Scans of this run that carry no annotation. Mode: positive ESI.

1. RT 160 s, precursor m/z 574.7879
mass/charge  rel_int (%)
155.081  100
127.087  45
244.128  31
497.743  23
452.214  21
498.757  19
258.140  18
492.772  15
144.065  15
138.057  15

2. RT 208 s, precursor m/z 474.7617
mass/charge  rel_int (%)
279.135  100
195.111  49
308.188  39
460.255  34
363.198  29
229.164  25
432.261  23
86.099  21
182.089  19
203.125  19

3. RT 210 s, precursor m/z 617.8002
mass/charge  rel_int (%)
234.108  100
415.235  49
188.073  43
147.076  42
183.147  40
389.194  37
388.691  31
440.252  28
211.141  26
205.095  25

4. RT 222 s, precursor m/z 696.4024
mass/charge  rel_int (%)
160.042  100
696.400  59
255.147  18
350.117  17
312.150  12
191.083  11
351.118  9
356.184  9
318.132  8
537.155  8

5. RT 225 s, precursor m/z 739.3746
mass/charge  rel_int (%)
524.305  100
528.333  95
637.389  37
638.388  28
529.340  23
312.153  22
425.238  21
310.212  19
423.300  18
318.198  18

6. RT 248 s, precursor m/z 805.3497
mass/charge  rel_int (%)
805.350  100
590.339  13
619.273  13
176.108  12
227.123  12
514.979  12
454.772  12
313.113  11
676.455  11
466.186  11

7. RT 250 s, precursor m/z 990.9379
mass/charge  rel_int (%)
528.336  100
529.347  35
912.666  19
168.074  16
219.134  16
882.661  16
423.293  16
211.135  15
531.352  14
989.153  14

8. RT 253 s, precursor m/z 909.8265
mass/charge  rel_int (%)
234.108  100
430.229  46
147.075  31
665.875  26
583.308  25
614.842  24
716.371  24
665.375  22
699.360  22
235.112  21

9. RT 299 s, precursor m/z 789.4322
mass/charge  rel_int (%)
229.153  100
487.234  26
458.229  24
537.271  22
555.270  20
454.228  19
373.147  18
230.154  17
650.348  17
459.248  17

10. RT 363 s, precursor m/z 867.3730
mass/charge  rel_int (%)
453.164  100
454.179  39
455.168  15
95.086  12
185.089  12
826.435  10
129.102  10
110.072  9
863.431  9
414.933  9

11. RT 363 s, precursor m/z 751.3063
mass/charge  rel_int (%)
437.192  100
438.199  39
633.277  13
655.327  11
570.294  10
173.098  10
120.081  10
201.121  10
135.004  10
403.960  10

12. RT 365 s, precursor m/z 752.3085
mass/charge  rel_int (%)
437.190  100
438.193  51
136.078  11
172.118  10
339.292  9
437.259  9
368.904  9
336.147  8
667.904  8
556.989  8

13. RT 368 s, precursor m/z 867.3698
mass/charge  rel_int (%)
453.167  100
454.169  32
455.170  22
437.197  12
456.160  8
454.227  6
243.148  5
343.229  5
249.158  5
389.379  5

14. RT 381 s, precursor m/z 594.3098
mass/charge  rel_int (%)
311.124  100
142.940  22
313.118  21
312.131  12
122.953  9
207.995  9
337.099  6
308.990  6
225.168  5
289.136  5

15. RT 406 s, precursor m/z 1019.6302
mass/charge  rel_int (%)
496.342  100
518.324  32
497.342  29
496.394  13
184.072  12
498.345  12
1014.658  10
478.321  10
104.109  9
519.323  9

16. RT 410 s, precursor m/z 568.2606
mass/charge  rel_int (%)
463.217  100
481.228  67
464.217  53
568.264  40
482.231  28
390.124  18
104.104  17
282.288  17
264.276  17
124.939  16

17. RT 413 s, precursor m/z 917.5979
mass/charge  rel_int (%)
480.304  100
544.322  60
482.259  54
339.284  46
104.105  44
481.312  43
438.304  41
340.289  39
482.356  33
421.215  28

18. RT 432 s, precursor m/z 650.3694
mass/charge  rel_int (%)
339.157  100
341.161  25
358.167  16
340.155  15
336.413  14
472.107  13
493.248  13
502.234  13
142.938  12
312.196  12

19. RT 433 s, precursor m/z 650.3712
mass/charge  rel_int (%)
339.158  100
341.149  22
142.938  21
337.105  18
282.162  15
340.160  14
520.261  12
184.065  12
335.251  12
535.309  12

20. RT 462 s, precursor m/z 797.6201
mass/charge  rel_int (%)
184.074  100
281.124  11
198.979  11
667.479  11
168.061  10
297.971  10
584.557  10
669.180  10
104.117  10
135.115  10

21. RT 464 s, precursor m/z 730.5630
mass/charge  rel_int (%)
184.074  100
146.981  25
339.288  23
543.502  23
667.481  17
338.281  14
559.305  13
465.226  11
263.856  11
176.148  10

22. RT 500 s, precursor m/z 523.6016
mass/charge  rel_int (%)
523.602  100
270.308  40
104.010  36
226.958  36
321.303  35
363.280  34
521.428  32
167.091  31
339.317  31
455.069  31

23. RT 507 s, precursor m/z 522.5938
mass/charge  rel_int (%)
522.595  100
348.361  18
83.096  11
520.584  10
171.040  10
184.070  9
367.371  9
222.221  9
250.253  9
366.366  8

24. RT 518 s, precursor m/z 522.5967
mass/charge  rel_int (%)
522.597  100
270.314  25
255.045  12
348.358  11
85.101  11
520.585  11
176.061  10
184.073  10
169.032  10
89.876  10

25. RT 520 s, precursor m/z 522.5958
mass/charge  rel_int (%)
522.595  100
135.005  8
347.199  5
184.074  5
520.596  4
332.248  4
124.108  4
345.409  4
340.315  4
407.078  4

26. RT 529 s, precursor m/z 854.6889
mass/charge  rel_int (%)
184.073  100
577.521  22
851.663  14
666.484  13
117.070  12
542.484  12
670.434  11
305.980  11
725.553  11
591.551  10

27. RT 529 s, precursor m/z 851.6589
mass/charge  rel_int (%)
184.072  100
809.033  21
807.991  18
667.457  17
138.073  17
313.275  15
577.515  15
668.513  15
610.385  15
639.198  15

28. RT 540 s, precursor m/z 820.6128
mass/charge  rel_int (%)
184.073  100
761.542  29
759.525  26
762.540  21
818.593  18
589.571  16
820.622  16
314.078  13
760.532  13
288.977  12

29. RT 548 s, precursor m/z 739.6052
mass/charge  rel_int (%)
381.297  100
184.072  43
382.300  27
383.301  11
381.340  10
601.520  10
146.984  9
185.075  8
735.560  8
385.230  7

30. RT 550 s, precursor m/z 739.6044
mass/charge  rel_int (%)
381.297  100
184.073  95
382.308  25
385.232  14
337.099  13
185.075  13
725.551  13
383.313  12
602.553  11
602.508  11

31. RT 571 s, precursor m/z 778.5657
mass/charge  rel_int (%)
184.072  100
387.287  28
388.299  23
385.264  20
341.302  17
146.984  17
390.286  17
598.490  16
80.975  15
389.310  14

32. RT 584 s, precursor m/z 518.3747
mass/charge  rel_int (%)
361.193  100
417.251  59
473.321  18
306.130  13
362.191  13
418.262  13
305.132  13
90.976  12
270.320  12
479.117  12

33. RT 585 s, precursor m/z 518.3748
mass/charge  rel_int (%)
417.254  100
361.191  79
303.941  34
123.076  33
362.272  33
335.899  30
322.069  30
374.150  30
130.100  28
128.088  28

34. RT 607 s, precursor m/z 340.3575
mass/charge  rel_int (%)
340.355  100
88.076  22
89.078  17
202.134  16
255.171  16
173.045  15
86.059  13
93.075  13
207.972  12
279.128  10

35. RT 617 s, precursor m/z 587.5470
mass/charge  rel_int (%)
587.548  100
441.291  18
168.074  14
148.017  11
184.890  10
315.153  10
167.050  9
167.078  9
80.950  9
158.970  9

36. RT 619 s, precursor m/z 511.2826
mass/charge  rel_int (%)
142.941  100
509.585  67
508.576  52
145.937  13
259.285  13
204.058  13
286.314  12
464.515  12
242.167  11
300.802  11

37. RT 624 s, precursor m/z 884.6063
mass/charge  rel_int (%)
884.604  100
117.089  10
243.267  9
171.137  8
232.915  7
718.941  7
184.074  7
432.950  7
339.286  6
881.506  6

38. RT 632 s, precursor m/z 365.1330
mass/charge  rel_int (%)
224.113  100
255.130  90
100.080  80
85.101  72
183.109  72
283.164  68
151.013  67
363.400  67
82.942  66
90.976  65

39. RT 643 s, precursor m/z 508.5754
mass/charge  rel_int (%)
508.576  100
142.941  60
256.264  25
242.848  16
216.926  16
97.070  15
90.980  15
133.085  14
149.131  14
87.975  13

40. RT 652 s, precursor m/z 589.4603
mass/charge  rel_int (%)
587.549  100
184.894  19
125.988  15
124.090  14
587.404  14
310.314  13
87.047  13
206.054  13
587.630  13
148.937  13

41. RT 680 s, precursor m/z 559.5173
mass/charge  rel_int (%)
559.515  100
208.892  19
96.923  17
162.992  15
82.902  15
104.011  15
268.823  14
176.071  14
259.960  14
226.952  13

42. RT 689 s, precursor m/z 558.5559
mass/charge  rel_int (%)
558.553  100
226.949  39
216.926  36
158.962  27
162.090  17
115.110  16
178.912  15
284.908  15
233.913  14
242.281  14

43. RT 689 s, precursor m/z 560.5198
mass/charge  rel_int (%)
560.518  100
558.560  85
216.918  36
206.894  30
226.961  29
194.013  19
472.954  19
307.315  18
337.149  18
203.893  17

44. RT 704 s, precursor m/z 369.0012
mass/charge  rel_int (%)
215.179  100
324.318  93
190.024  89
105.070  68
135.001  67
213.108  67
233.081  65
219.205  62
291.138  61
162.998  60

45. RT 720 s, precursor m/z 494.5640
mass/charge  rel_int (%)
494.563  100
242.278  11
176.063  10
105.005  10
104.009  9
184.896  9
487.069  9
160.034  8
229.104  8
252.047  8

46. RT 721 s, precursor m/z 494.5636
mass/charge  rel_int (%)
494.564  100
184.890  16
242.844  14
221.144  12
390.804  11
461.401  11
251.161  10
309.088  10
263.004  10
271.283  10

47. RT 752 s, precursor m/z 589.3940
mass/charge  rel_int (%)
589.395  100
587.542  60
421.196  24
289.134  23
218.921  20
125.085  16
124.085  15
306.157  14
298.992  13
352.287  13

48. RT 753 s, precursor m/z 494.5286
mass/charge  rel_int (%)
494.529  100
284.290  19
162.995  17
256.290  16
267.182  15
90.977  14
222.958  14
234.893  14
142.895  13
254.286  13

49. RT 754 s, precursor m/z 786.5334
mass/charge  rel_int (%)
124.086  100
184.072  23
216.916  23
146.979  12
125.085  8
469.871  8
162.044  8
603.529  8
123.988  7
124.041  7

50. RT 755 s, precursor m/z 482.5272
mass/charge  rel_int (%)
482.531  100
226.948  32
216.923  29
121.993  21
226.216  20
283.173  17
254.276  17
155.098  17
211.996  17
228.118  16

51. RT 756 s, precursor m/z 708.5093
mass/charge  rel_int (%)
551.327  100
607.390  81
663.454  50
495.264  45
552.333  45
608.386  37
664.447  29
553.327  16
439.210  13
158.959  9

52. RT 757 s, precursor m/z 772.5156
mass/charge  rel_int (%)
110.071  100
109.077  19
226.956  19
770.574  19
112.084  17
93.071  16
176.065  16
770.508  16
113.075  16
274.017  15

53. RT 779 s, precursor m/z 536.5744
mass/charge  rel_int (%)
536.573  100
534.548  35
299.305  33
282.278  22
226.952  21
206.893  20
274.878  20
176.068  18
207.895  18
147.017  17

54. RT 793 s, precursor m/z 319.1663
mass/charge  rel_int (%)
319.165  100
213.113  19
237.113  16
303.140  14
238.106  13
278.140  11
148.091  10
149.068  10
212.110  10
277.135  9

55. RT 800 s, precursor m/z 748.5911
mass/charge  rel_int (%)
184.073  100
605.549  33
308.316  11
361.271  10
606.553  10
520.506  10
267.221  9
98.065  9
343.321  9
164.014  9

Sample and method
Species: Homo sapiens
MS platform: maXis
Preparation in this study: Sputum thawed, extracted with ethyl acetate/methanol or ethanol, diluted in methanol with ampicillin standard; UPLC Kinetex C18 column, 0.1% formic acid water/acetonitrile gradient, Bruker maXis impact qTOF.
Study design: Cross-sectional and some longitudinal sputum samples from adult patients were profiled by untargeted LC-MS/MS to relate sputum metabolome to disease severity and microbiome. Samples were extracted with ethyl acetate/methanol and with ethanol.
Method: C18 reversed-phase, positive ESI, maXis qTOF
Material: sputum
Project: Cross Sectional CF Sputum Samples
Accession: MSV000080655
